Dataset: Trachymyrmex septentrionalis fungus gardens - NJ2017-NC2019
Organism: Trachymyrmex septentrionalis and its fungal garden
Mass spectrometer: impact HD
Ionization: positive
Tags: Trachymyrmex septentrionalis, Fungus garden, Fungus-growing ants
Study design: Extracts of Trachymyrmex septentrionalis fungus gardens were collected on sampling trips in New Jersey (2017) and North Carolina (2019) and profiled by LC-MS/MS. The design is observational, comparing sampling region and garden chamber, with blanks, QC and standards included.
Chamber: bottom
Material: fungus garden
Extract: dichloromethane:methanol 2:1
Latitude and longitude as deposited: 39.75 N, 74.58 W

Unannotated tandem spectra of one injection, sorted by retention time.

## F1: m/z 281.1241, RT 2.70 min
|Peak m/z|Abund|
|-----|-----|
|86.0671|9|
|91.0245|6|
|92.0210|6|
|95.0188|6|
|105.0405|7|
|107.0569|3|
|108.0164|5|
|109.0382|4|
|119.0588|8|
|120.0544|13|
|121.0408|5|
|123.0526|4|
|124.0622|12|
|125.0346|4|
|131.0612|16|
|133.0775|8|
|135.0562|6|
|141.0453|5|
|143.0614|7|
|147.0585|5|
|147.0947|3|
|148.0575|3|
|149.0374|4|
|149.0719|5|
|155.9904|5|
|159.0586|6|
|161.0747|7|
|171.0962|4|
|173.0734|4|
|173.1143|4|
|175.0927|4|
|177.0693|4|
|201.1088|4|
|204.0277|6|
|279.1081|6|
|281.1236|100|

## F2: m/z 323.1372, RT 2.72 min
|Peak m/z|Abund|
|-----|-----|
|93.0405|13|
|105.0433|20|
|107.0592|16|
|119.0593|14|
|121.0773|14|
|123.0555|9|
|131.0623|10|
|133.0773|11|
|135.0562|10|
|145.0791|12|
|147.0583|10|
|147.0930|10|
|149.0385|10|
|149.0744|17|
|157.0797|10|
|159.0572|10|
|161.0748|16|
|169.0798|12|
|171.0602|9|
|171.0980|10|
|173.0766|11|
|185.1130|10|
|187.0932|11|
|189.0748|11|
|191.0875|10|
|197.1128|12|
|201.1109|16|
|205.0641|11|
|205.1041|10|
|215.0935|11|
|233.1018|14|
|303.1619|10|
|305.1239|14|
|306.1564|17|
|321.1224|26|
|323.1355|100|

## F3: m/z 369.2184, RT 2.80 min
|Peak m/z|Abund|
|-----|-----|
|95.0561|12|
|105.0407|17|
|107.0578|11|
|109.0379|9|
|119.0595|16|
|127.0495|9|
|131.0611|14|
|133.0787|15|
|135.0573|14|
|143.0603|11|
|145.0781|14|
|147.0582|11|
|147.0936|10|
|149.0735|11|
|157.0797|10|
|159.0945|21|
|161.0752|10|
|161.1131|9|
|165.0690|10|
|169.0819|9|
|171.0978|23|
|175.0915|9|
|181.0820|9|
|183.0988|9|
|185.1147|9|
|187.1283|9|
|197.1138|10|
|199.1308|11|
|211.0930|9|
|243.1257|12|
|267.1628|9|
|269.1411|8|
|271.1549|9|
|287.1906|10|
|307.1436|9|
|367.1652|100|

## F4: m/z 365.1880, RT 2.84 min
|Peak m/z|Abund|
|-----|-----|
|105.0425|34|
|119.0595|39|
|121.0754|32|
|131.0612|38|
|145.0776|63|
|147.0586|31|
|147.0936|32|
|157.0798|71|
|159.0578|28|
|159.0940|49|
|161.0771|30|
|169.0812|65|
|171.0965|46|
|173.1125|34|
|183.0979|37|
|187.0933|63|
|199.0951|32|
|201.0731|47|
|203.0914|27|
|213.1101|43|
|213.1466|29|
|225.1133|28|
|229.1067|28|
|233.1039|28|
|237.1474|32|
|241.1055|32|
|243.1250|38|
|255.1626|47|
|265.1461|30|
|281.1407|100|
|283.1556|32|
|299.1539|34|
|301.1673|30|
|363.1331|31|
|363.1694|35|
|365.1881|65|

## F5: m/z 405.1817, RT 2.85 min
|Peak m/z|Abund|
|-----|-----|
|95.0200|7|
|99.0164|7|
|107.0580|7|
|119.0586|15|
|123.0545|7|
|131.0613|7|
|135.0552|7|
|137.0744|8|
|145.0788|19|
|147.0581|8|
|151.0519|13|
|157.0800|12|
|159.0957|12|
|167.0660|7|
|173.0816|9|
|173.1122|11|
|175.0553|8|
|193.1051|11|
|197.1177|7|
|199.0947|7|
|203.0919|10|
|209.1008|7|
|219.1224|7|
|259.1171|8|
|267.0800|7|
|303.1090|7|
|343.1086|7|
|345.1561|8|
|363.1362|9|
|363.1652|7|
|371.1783|7|
|387.1744|10|
|388.1706|10|
|389.1858|20|
|403.1659|18|
|405.1821|100|

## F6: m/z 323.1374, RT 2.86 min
|Peak m/z|Abund|
|-----|-----|
|91.0246|9|
|93.0398|8|
|107.0592|11|
|119.0604|19|
|123.0572|15|
|131.0586|10|
|133.0753|11|
|143.0616|19|
|145.0373|7|
|145.0789|16|
|147.0581|8|
|147.0921|8|
|149.0762|9|
|157.0783|11|
|159.0947|8|
|161.0736|16|
|169.0786|11|
|171.0949|11|
|173.0755|15|
|173.1155|13|
|185.0784|14|
|187.0569|18|
|187.1269|12|
|197.1131|11|
|206.0979|7|
|215.0894|8|
|229.0677|11|
|233.1042|8|
|243.1212|9|
|275.1156|7|
|303.1671|9|
|306.1928|8|
|307.1389|10|
|321.1192|23|
|321.1569|7|
|323.1369|100|

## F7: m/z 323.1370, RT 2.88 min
|Peak m/z|Abund|
|-----|-----|
|105.0419|14|
|119.0592|20|
|121.0404|9|
|121.0743|11|
|129.0446|9|
|131.0604|9|
|135.0560|17|
|137.0712|10|
|143.0636|14|
|145.0767|16|
|147.0591|15|
|147.0957|10|
|151.0542|12|
|159.0961|20|
|163.0536|11|
|171.0974|21|
|173.0750|21|
|173.1128|22|
|183.0967|9|
|185.0767|14|
|186.0469|10|
|187.0578|9|
|187.0927|16|
|187.1313|9|
|197.1119|9|
|203.0522|9|
|215.0863|10|
|217.1046|11|
|229.0703|28|
|231.1588|12|
|233.0979|10|
|243.1248|10|
|305.1197|14|
|321.1212|22|
|321.1640|11|
|323.1365|100|

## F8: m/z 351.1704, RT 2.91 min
|Peak m/z|Abund|
|-----|-----|
|105.0426|23|
|107.0580|16|
|119.0595|22|
|120.0549|12|
|131.0621|12|
|133.0779|14|
|143.0637|20|
|145.0786|24|
|147.0566|18|
|149.0748|12|
|157.0785|19|
|159.0980|12|
|161.0764|11|
|163.0552|14|
|171.0971|26|
|173.1147|12|
|183.0979|13|
|185.0778|11|
|185.1127|21|
|197.1145|21|
|199.0927|11|
|201.1127|11|
|209.1171|13|
|213.1097|11|
|215.0916|11|
|227.1268|21|
|241.1428|14|
|251.1258|11|
|269.1746|11|
|287.1525|11|
|291.1459|16|
|293.1234|14|
|333.1604|16|
|349.1198|13|
|349.1557|24|
|351.1692|100|

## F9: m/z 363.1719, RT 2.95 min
|Peak m/z|Abund|
|-----|-----|
|95.0557|35|
|105.0414|33|
|107.0571|43|
|131.0601|41|
|133.0777|32|
|143.0616|43|
|145.0788|39|
|155.0627|30|
|157.0801|30|
|159.0945|57|
|161.0721|32|
|163.0921|30|
|165.0700|32|
|173.0774|40|
|183.0961|51|
|185.0770|35|
|187.0909|33|
|193.0837|30|
|206.0928|31|
|213.1080|33|
|225.1104|52|
|227.0909|49|
|239.0943|32|
|241.1432|37|
|253.1089|100|
|253.1469|40|
|255.1249|30|
|263.1298|47|
|267.0892|64|
|281.1056|43|
|281.1390|99|
|283.1561|35|
|299.1557|51|
|309.1381|35|
|361.1519|47|
|363.1681|65|

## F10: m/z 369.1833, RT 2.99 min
|Peak m/z|Abund|
|-----|-----|
|95.0571|16|
|105.0424|26|
|107.0583|26|
|119.0598|48|
|121.0760|17|
|133.0771|23|
|135.0564|18|
|145.0783|27|
|147.0576|16|
|147.0938|30|
|149.0739|25|
|157.0793|19|
|159.0954|32|
|161.0741|26|
|169.0819|26|
|171.0955|26|
|173.0754|16|
|173.1126|20|
|175.0919|20|
|185.1139|16|
|187.0912|17|
|189.0705|17|
|189.1079|36|
|199.0936|17|
|201.1091|21|
|209.1134|18|
|211.0801|27|
|213.1092|17|
|219.1227|18|
|241.1434|18|
|243.1602|16|
|285.1728|30|
|305.1626|33|
|367.1628|100|
|367.2018|64|
|369.1778|43|

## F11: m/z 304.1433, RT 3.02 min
|Peak m/z|Abund|
|-----|-----|
|184.0928|8|
|212.1272|36|
|213.1301|4|
|276.1469|9|
|286.1686|100|
|287.1716|16|
|304.1443|10|

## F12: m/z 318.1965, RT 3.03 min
|Peak m/z|Abund|
|-----|-----|
|198.1104|4|
|199.1171|3|
|216.1224|1|
|270.1950|1|
|287.1764|1|
|300.1852|28|
|301.1885|5|
|318.1964|100|

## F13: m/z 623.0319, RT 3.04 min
|Peak m/z|Abund|
|-----|-----|
|269.9235|4|
|289.9315|4|
|329.9493|4|
|331.9438|8|
|351.9523|7|
|373.9563|4|
|393.9639|18|
|413.9711|11|
|415.9672|11|
|455.9829|16|
|457.9790|6|
|475.9901|18|
|477.9850|30|
|540.0044|86|
|541.0071|9|
|558.0137|27|
|623.0322|100|

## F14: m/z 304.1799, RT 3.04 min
|Peak m/z|Abund|
|-----|-----|
|184.0934|5|
|185.1005|4|
|286.1684|100|
|287.1717|16|
|304.1798|20|

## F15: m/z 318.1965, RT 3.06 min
|Peak m/z|Abund|
|-----|-----|
|159.0963|2|
|198.1102|5|
|199.1169|3|
|244.0831|2|
|272.1522|2|
|287.1760|1|
|300.1850|31|
|301.1888|7|
|302.1949|1|
|318.1965|100|

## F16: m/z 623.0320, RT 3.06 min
|Peak m/z|Abund|
|-----|-----|
|269.9234|4|
|289.9321|6|
|331.9456|10|
|351.9525|8|
|353.9460|4|
|393.9649|20|
|413.9709|10|
|415.9672|10|
|455.9833|17|
|457.9810|6|
|475.9900|18|
|477.9862|32|
|478.9835|4|
|540.0043|87|
|541.0076|11|
|558.0159|25|
|623.0315|100|

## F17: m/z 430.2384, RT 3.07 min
|Peak m/z|Abund|
|-----|-----|
|81.0387|4|
|99.0159|6|
|102.0637|4|
|115.0126|16|
|123.0916|16|
|159.0441|35|
|160.0485|4|
|216.1066|100|
|217.1106|10|
|242.1237|5|
|430.2348|8|

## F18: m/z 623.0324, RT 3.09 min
|Peak m/z|Abund|
|-----|-----|
|167.0869|4|
|269.9239|4|
|289.9323|7|
|291.9265|4|
|331.9441|13|
|333.9379|4|
|351.9527|10|
|353.9486|4|
|393.9640|19|
|395.9577|5|
|413.9718|14|
|415.9668|13|
|455.9823|17|
|457.9808|6|
|475.9914|19|
|477.9856|35|
|478.9854|4|
|540.0042|95|
|541.0073|11|
|558.0156|31|
|623.0322|100|

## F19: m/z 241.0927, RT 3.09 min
|Peak m/z|Abund|
|-----|-----|
|79.0231|8|
|91.0246|13|
|93.0411|14|
|105.0429|17|
|107.0581|100|
|108.0629|8|
|119.0606|7|
|121.0754|32|
|133.0803|8|
|143.0601|5|
|145.0798|7|
|149.0733|16|
|167.0856|20|
|179.0852|4|

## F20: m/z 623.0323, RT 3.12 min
|Peak m/z|Abund|
|-----|-----|
|289.9321|7|
|291.9263|4|
|331.9453|9|
|333.1220|5|
|351.9516|6|
|353.9464|4|
|393.9643|21|
|413.9716|11|
|415.9671|14|
|455.9824|19|
|457.9798|4|
|475.9895|18|
|477.9857|34|
|540.0042|92|
|541.0066|11|
|558.0153|26|
|623.0319|100|

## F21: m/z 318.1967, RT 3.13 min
|Peak m/z|Abund|
|-----|-----|
|300.1851|100|
|301.1884|18|
|318.1963|15|

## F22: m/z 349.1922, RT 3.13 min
|Peak m/z|Abund|
|-----|-----|
|105.0419|43|
|107.0573|44|
|119.0598|34|
|121.0754|32|
|131.0605|59|
|133.0782|30|
|135.0569|33|
|143.0621|59|
|145.0782|91|
|147.0580|34|
|149.0716|29|
|157.0808|50|
|159.0954|73|
|161.0736|49|
|161.1134|30|
|171.0594|43|
|171.0965|54|
|173.1111|43|
|183.0979|34|
|185.1130|41|
|195.0961|46|
|199.0558|30|
|213.1104|48|
|227.1253|34|
|237.1136|55|
|241.1053|30|
|243.1581|29|
|255.1241|100|
|256.1257|32|
|259.1554|49|
|283.1177|48|
|287.1525|29|
|287.1908|39|
|347.1358|30|
|347.1743|30|
|349.1898|44|

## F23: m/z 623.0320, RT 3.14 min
|Peak m/z|Abund|
|-----|-----|
|289.9326|5|
|329.9485|4|
|331.9431|9|
|351.9508|6|
|353.9460|4|
|373.9592|4|
|393.9652|15|
|395.9604|4|
|413.9705|12|
|415.9659|11|
|455.9839|15|
|457.9792|6|
|475.9901|17|
|477.9855|31|
|540.0040|83|
|541.0070|9|
|558.0152|25|
|559.0170|3|
|623.0324|100|

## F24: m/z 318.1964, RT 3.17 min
|Peak m/z|Abund|
|-----|-----|
|198.1098|6|
|199.1156|4|
|300.1847|100|
|301.1882|22|
|318.1965|11|

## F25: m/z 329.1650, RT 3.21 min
|Peak m/z|Abund|
|-----|-----|
|95.0555|21|
|105.0424|24|
|107.0585|18|
|119.0594|16|
|131.0608|17|
|143.0633|14|
|145.0412|20|
|145.0789|19|
|147.0569|15|
|147.0947|13|
|149.0746|20|
|157.0797|12|
|159.0598|100|
|161.1095|13|
|163.0537|13|
|163.0886|12|
|171.0603|11|
|171.0970|18|
|173.0771|15|
|185.0804|11|
|185.1126|11|
|187.0927|11|
|202.0842|11|
|217.1077|15|
|225.1106|13|
|227.1649|11|
|235.0975|14|
|250.1218|24|
|251.1265|20|
|252.1822|17|
|265.1443|30|
|268.1328|22|
|270.1929|33|
|283.1570|26|
|296.1274|20|
|329.1657|40|

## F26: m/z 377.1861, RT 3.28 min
|Peak m/z|Abund|
|-----|-----|
|81.0401|4|
|95.0556|5|
|109.0727|9|
|119.0596|3|
|121.0754|4|
|123.0923|6|
|131.0611|3|
|133.0784|2|
|135.0926|6|
|137.1092|3|
|143.0623|4|
|145.0800|3|
|147.0570|4|
|149.1105|8|
|159.0958|3|
|161.1107|2|
|163.1263|5|
|173.0766|3|
|175.0937|2|
|175.1266|3|
|185.1142|3|
|189.1444|3|
|199.0956|3|
|205.1766|3|
|235.1534|3|
|245.2126|3|
|249.1698|3|
|269.1391|4|
|271.1574|3|
|297.1378|5|
|305.2369|4|
|315.1471|2|
|358.1963|2|
|375.1683|10|
|375.2058|3|
|377.1866|100|

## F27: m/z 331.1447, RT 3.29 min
|Peak m/z|Abund|
|-----|-----|
|95.0559|10|
|105.0418|9|
|107.0578|10|
|135.0567|10|
|143.0609|9|
|145.0432|13|
|145.0785|12|
|147.0578|8|
|155.0615|10|
|159.0599|11|
|159.0945|11|
|169.0802|10|
|171.0611|13|
|171.0967|9|
|173.0393|22|
|173.0758|10|
|183.0614|11|
|187.0568|56|
|188.0592|9|
|195.0633|13|
|199.0563|11|
|199.1292|9|
|207.0987|11|
|209.0802|10|
|211.0938|10|
|213.0732|14|
|224.1032|18|
|225.0741|19|
|225.1104|50|
|238.0825|13|
|249.1138|10|
|267.1246|100|
|268.1286|16|
|271.1979|12|
|313.1360|15|
|331.1442|11|

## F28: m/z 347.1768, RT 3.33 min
|Peak m/z|Abund|
|-----|-----|
|95.0566|25|
|145.0778|24|
|159.0598|21|
|159.0950|29|
|169.0803|22|
|171.0973|22|
|173.0759|25|
|179.0663|20|
|183.0983|22|
|185.0763|22|
|199.0938|26|
|203.0885|20|
|206.0923|21|
|207.1001|25|
|211.0951|51|
|211.1315|29|
|223.0967|24|
|225.1124|36|
|229.1078|37|
|235.0963|33|
|237.0755|22|
|237.1132|94|
|237.1480|20|
|247.1339|42|
|251.0916|34|
|253.1079|24|
|255.1242|59|
|255.1606|32|
|265.1089|52|
|265.1461|100|
|269.1057|46|
|283.1203|36|
|283.1567|75|
|285.1727|21|
|293.1412|58|
|311.1533|38|

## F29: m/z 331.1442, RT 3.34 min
|Peak m/z|Abund|
|-----|-----|
|105.0420|6|
|131.0607|9|
|145.0413|9|
|145.0788|5|
|147.0580|6|
|155.0635|6|
|157.0452|5|
|157.0783|7|
|159.0590|29|
|161.0736|6|
|171.0589|5|
|173.0391|5|
|183.0611|13|
|183.0969|5|
|187.0565|100|
|188.0595|12|
|195.0980|5|
|197.0783|6|
|199.0580|7|
|207.1001|7|
|209.0781|5|
|209.1145|5|
|211.0944|9|
|212.0976|5|
|213.0743|6|
|225.0750|9|
|225.1114|19|
|226.1134|6|
|249.1126|6|
|251.1274|7|
|267.1251|22|
|268.1292|7|
|314.1652|40|
|315.1692|9|
|329.1660|9|
|331.1430|14|

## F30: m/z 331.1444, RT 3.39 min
|Peak m/z|Abund|
|-----|-----|
|95.0562|15|
|147.0578|16|
|155.0641|10|
|157.0430|10|
|169.0808|12|
|171.0612|28|
|173.0393|30|
|183.0607|11|
|183.0984|12|
|187.0571|31|
|195.0626|23|
|196.0694|14|
|197.0781|28|
|199.0573|13|
|207.1006|22|
|209.0789|15|
|211.0592|19|
|211.0946|20|
|213.0738|66|
|223.0959|11|
|224.1023|16|
|225.0745|59|
|225.1113|70|
|226.1154|12|
|237.0757|23|
|239.0918|97|
|240.0950|12|
|249.1129|60|
|251.0923|13|
|253.0716|100|
|253.1089|16|
|254.0752|14|
|267.0880|23|
|267.1243|67|
|295.1223|20|
|331.1437|14|

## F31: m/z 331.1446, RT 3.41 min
|Peak m/z|Abund|
|-----|-----|
|95.0563|24|
|119.0600|10|
|143.0619|11|
|145.0788|11|
|159.0960|11|
|171.0603|21|
|171.0967|13|
|173.0392|25|
|181.0815|11|
|183.0611|18|
|187.0578|25|
|195.0609|17|
|196.0689|11|
|197.0788|29|
|199.0573|17|
|207.0989|22|
|209.0791|11|
|211.0573|17|
|211.0945|15|
|213.0745|62|
|223.0966|13|
|224.1020|13|
|225.0746|46|
|225.1115|59|
|237.0761|17|
|239.0919|100|
|240.0947|12|
|249.1132|53|
|251.0920|16|
|252.1008|10|
|253.0721|81|
|253.1071|13|
|254.0756|13|
|267.0881|18|
|267.1246|59|
|295.1212|23|

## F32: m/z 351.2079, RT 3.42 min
|Peak m/z|Abund|
|-----|-----|
|93.0405|33|
|95.0569|40|
|105.0424|43|
|107.0578|42|
|109.0746|26|
|119.0595|59|
|121.0751|50|
|131.0610|63|
|133.0768|70|
|135.0928|40|
|143.0627|39|
|145.0782|99|
|147.0947|86|
|157.0790|55|
|159.0957|100|
|161.0755|35|
|161.1114|40|
|171.0956|71|
|173.1123|77|
|185.1124|43|
|187.1295|38|
|197.1136|28|
|199.1301|28|
|201.1096|30|
|225.1479|31|
|241.1811|65|
|243.1609|32|
|251.1658|53|
|259.1930|27|
|269.1765|58|
|285.1727|30|
|287.1883|88|
|331.1789|32|
|349.1540|44|
|349.1899|26|
|351.2062|29|

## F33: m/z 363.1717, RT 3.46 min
|Peak m/z|Abund|
|-----|-----|
|107.0583|20|
|109.0740|16|
|119.0591|22|
|131.0611|25|
|133.0767|23|
|135.0558|16|
|143.0613|19|
|145.0783|23|
|147.0938|21|
|149.0727|16|
|159.0586|18|
|159.0962|29|
|161.0381|51|
|161.0752|17|
|171.0972|17|
|173.1119|21|
|185.0765|17|
|187.0564|17|
|187.0907|17|
|199.0946|16|
|211.1298|24|
|213.1102|16|
|215.1255|21|
|241.1437|22|
|243.1240|18|
|253.1462|27|
|257.1397|31|
|271.1557|31|
|281.1414|21|
|289.1348|16|
|299.1545|24|
|301.1688|20|
|319.1417|41|
|361.1557|30|
|361.1902|19|
|363.1708|100|

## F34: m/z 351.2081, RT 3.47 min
|Peak m/z|Abund|
|-----|-----|
|95.0567|27|
|105.0424|38|
|107.0580|40|
|119.0595|52|
|121.0759|47|
|131.0610|43|
|133.0772|54|
|143.0617|29|
|145.0787|80|
|147.0576|34|
|147.0952|43|
|157.0793|62|
|159.0947|100|
|161.0745|34|
|161.1109|56|
|169.0807|37|
|171.0963|58|
|173.1126|63|
|183.0977|32|
|185.1135|38|
|187.0928|32|
|187.1294|32|
|197.1139|35|
|199.1300|44|
|201.1475|28|
|211.1312|25|
|227.1261|24|
|233.1383|26|
|241.1804|37|
|257.1758|46|
|269.1765|49|
|285.1732|35|
|287.1891|75|
|331.1807|37|
|349.1541|29|
|349.1894|31|

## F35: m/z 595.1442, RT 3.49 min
|Peak m/z|Abund|
|-----|-----|
|119.0234|5|
|147.0213|100|
|148.0244|11|
|287.0435|33|
|288.0468|5|
|291.0750|6|

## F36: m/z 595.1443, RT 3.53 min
|Peak m/z|Abund|
|-----|-----|
|119.0233|9|
|147.0211|100|
|148.0251|10|
|287.0434|72|
|288.0473|14|
|593.3214|5|

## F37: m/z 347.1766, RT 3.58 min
|Peak m/z|Abund|
|-----|-----|
|107.0581|4|
|145.0416|4|
|145.0783|11|
|159.0591|31|
|160.0627|4|
|161.0386|26|
|169.0807|8|
|171.0601|11|
|172.0672|5|
|173.0756|9|
|185.0770|9|
|187.0928|10|
|188.0646|5|
|199.0936|4|
|201.0735|100|
|202.0772|11|
|213.0743|17|
|219.0856|11|
|227.0912|34|
|228.0947|5|
|241.1449|4|
|265.1454|8|
|283.1576|11|
|329.1652|22|
|330.1678|4|

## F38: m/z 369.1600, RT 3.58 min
|Peak m/z|Abund|
|-----|-----|
|95.0560|23|
|107.0582|17|
|119.0597|21|
|121.0758|25|
|131.0617|24|
|133.0769|20|
|135.0558|14|
|135.0936|13|
|145.0781|36|
|147.0939|37|
|149.1104|14|
|157.0807|25|
|159.0952|44|
|161.0757|13|
|161.1109|21|
|163.0901|20|
|171.0968|26|
|173.1125|29|
|185.1133|20|
|187.1294|17|
|189.1092|21|
|197.1144|13|
|211.1318|13|
|213.1484|13|
|225.1461|16|
|227.1638|21|
|241.1811|15|
|251.1660|14|
|257.1751|17|
|269.1787|29|
|275.1889|17|
|285.1725|22|
|287.1897|50|
|303.1839|19|
|367.2035|14|
|369.1590|100|

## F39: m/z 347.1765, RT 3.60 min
|Peak m/z|Abund|
|-----|-----|
|107.0583|6|
|131.0600|4|
|143.0624|6|
|145.0413|6|
|145.0788|13|
|147.0576|6|
|159.0590|32|
|161.0379|30|
|161.0743|7|
|169.0807|8|
|171.0597|12|
|173.0772|9|
|185.0764|14|
|187.0925|14|
|188.0650|6|
|199.0936|5|
|201.0732|100|
|202.0771|12|
|213.0737|16|
|219.0858|12|
|225.1122|4|
|227.0914|36|
|228.0938|6|
|241.1437|6|
|265.1481|5|
|283.1575|14|
|329.1651|18|

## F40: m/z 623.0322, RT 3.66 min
|Peak m/z|Abund|
|-----|-----|
|289.9318|5|
|290.9174|4|
|291.9287|4|
|331.9444|9|
|333.9394|4|
|351.9524|6|
|393.9642|19|
|395.9590|4|
|413.9700|13|
|415.9674|11|
|455.9831|16|
|457.9776|5|
|475.9898|17|
|477.9850|32|
|540.0045|86|
|541.0075|8|
|558.0156|26|
|623.0312|100|
